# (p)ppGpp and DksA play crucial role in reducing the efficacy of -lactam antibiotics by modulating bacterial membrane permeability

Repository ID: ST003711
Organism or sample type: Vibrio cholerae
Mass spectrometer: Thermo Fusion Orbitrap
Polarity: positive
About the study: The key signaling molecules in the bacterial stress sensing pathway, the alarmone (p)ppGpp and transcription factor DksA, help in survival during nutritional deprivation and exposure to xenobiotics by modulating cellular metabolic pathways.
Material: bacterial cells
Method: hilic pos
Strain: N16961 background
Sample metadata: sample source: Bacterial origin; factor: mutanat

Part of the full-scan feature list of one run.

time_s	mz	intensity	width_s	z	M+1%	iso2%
167	137.107	1.1e4	12	-	-	-
167	466.585	1.0e4	27	-	-	-
167	814.577	1.0e4	19	-	-	-
167	488.551	9.8e3	28	-	-	-
167	525.281	6.9e3	21	-	-	-
167	495.601	6.5e3	11	-	-	-
167	268.159	6.0e3	12	-	-	-
167	664.458	6.0e3	27	-	-	-
167	316.223	5.6e3	14	-	-	-
167	266.753	5.5e3	19	-	-	-
167	170.096	5.1e3	61	-	-	-
167	300.202	4.8e3	28	-	-	-
167	205.086	4.7e3	28	-	-	-
168	336.691	4.1e4	30	-	-	-
168	266.088	3.1e4	21	-	-	-
168	320.717	2.5e4	30	-	-	-
168	396.647	1.7e4	28	-	-	-
168	188.825	1.2e4	32	-	-	-
168	398.644	8.6e3	35	-	-	-
168	560.486	7.7e3	30	-	-	-
168	347.736	7.4e3	30	-	-	-
168	862.531	6.6e3	7	-	-	-
168	304.743	6.5e3	21	-	-	-
168	799.743	6.1e3	18	-	-	-
168	474.574	5.9e3	21	-	-	-
168	359.984	5.7e3	11	-	-	-
168	200.023	5.3e3	14	-	-	-
168	136.105	5.0e3	18	-	-	-
170	262.758	4.5e4	30	-	-	-
170	260.761	3.8e4	30	-	-	-
170	520.190	3.2e4	9	-	-	-
170	114.894	3.2e4	34	-	-	-
170	338.688	2.7e4	30	-	-	-
170	186.828	2.0e4	30	-	-	-
170	410.623	1.9e4	19	-	-	-
170	244.787	1.8e4	30	-	-	-
170	486.553	1.7e4	28	-	-	-
170	205.047	1.7e4	12	-	-	-
170	318.720	1.6e4	30	-	-	-
170	189.073	1.6e4	11	-	-	-
170	284.099	1.2e4	18	-	-	-
170	116.891	1.2e4	46	-	-	-
170	379.198	1.2e4	16	-	-	-
170	164.057	1.2e4	18	-	-	-
170	836.646	1.0e4	27	-	-	-
170	452.608	1.0e4	27	-	-	-
170	340.686	1.0e4	39	-	-	-
170	392.652	1.0e4	39	-	-	-
170	841.601	1.0e4	11	-	-	-
170	843.598	1.0e4	11	-	-	-
170	842.638	9.5e3	21	-	-	-
170	758.222	9.3e3	76	-	-	-
170	454.605	9.2e3	34	-	-	-
170	861.570	9.2e3	27	-	-	-
170	544.512	9.0e3	35	-	-	-
170	882.499	9.0e3	9	-	-	-
170	682.308	9.0e3	7	-	-	-
170	528.538	8.3e3	21	-	-	-
170	824.666	8.1e3	9	-	-	-
170	414.618	8.1e3	19	-	-	-
170	721.507	7.9e3	53	-	-	-
170	801.740	7.8e3	21	-	-	-
170	885.457	7.8e3	21	-	-	-
170	81.053	7.5e3	90	-	-	-
170	437.642	7.5e3	21	-	-	-
170	546.509	7.4e3	25	-	-	-
170	845.596	7.4e3	9	-	-	-
170	562.483	7.2e3	21	-	-	-
170	820.672	6.8e3	23	-	-	-
170	378.675	6.7e3	18	-	-	-
170	558.488	6.7e3	34	-	-	-
170	268.049	6.5e3	14	-	-	-
170	215.125	6.1e3	41	-	-	-
170	823.705	5.9e3	16	-	-	-
170	306.264	5.5e3	21	-	-	-
170	780.810	5.1e3	11	-	-	-
170	889.452	5.0e3	9	-	-	-
170	522.597	4.5e3	30	-	-	-
172	326.148	3.3e4	7	-	-	-
172	166.072	2.5e4	16	-	-	-
172	275.075	2.5e4	16	-	-	-
172	246.784	2.2e4	30	-	-	-
172	228.269	1.8e4	9	-	-	-
172	412.621	1.7e4	27	-	-	-
172	253.093	1.5e4	18	-	-	-
172	364.104	1.2e4	5	-	-	-
172	859.572	1.2e4	23	-	-	-
172	857.574	1.0e4	18	-	-	-
172	542.515	1.0e4	25	-	-	-
172	800.779	9.6e3	39	-	-	-
172	822.669	8.1e3	25	-	-	-
172	384.772	7.5e3	7	-	-	-
172	84.081	7.0e3	9	-	-	-
172	421.668	6.0e3	12	-	-	-
172	538.360	5.7e3	9	-	-	-
172	329.005	5.6e3	21	-	-	-
172	139.148	5.2e3	11	-	-	-
172	314.217	4.7e3	11	-	-	-
172	116.017	4.7e3	19	-	-	-
172	151.097	4.6e3	16	-	-	-
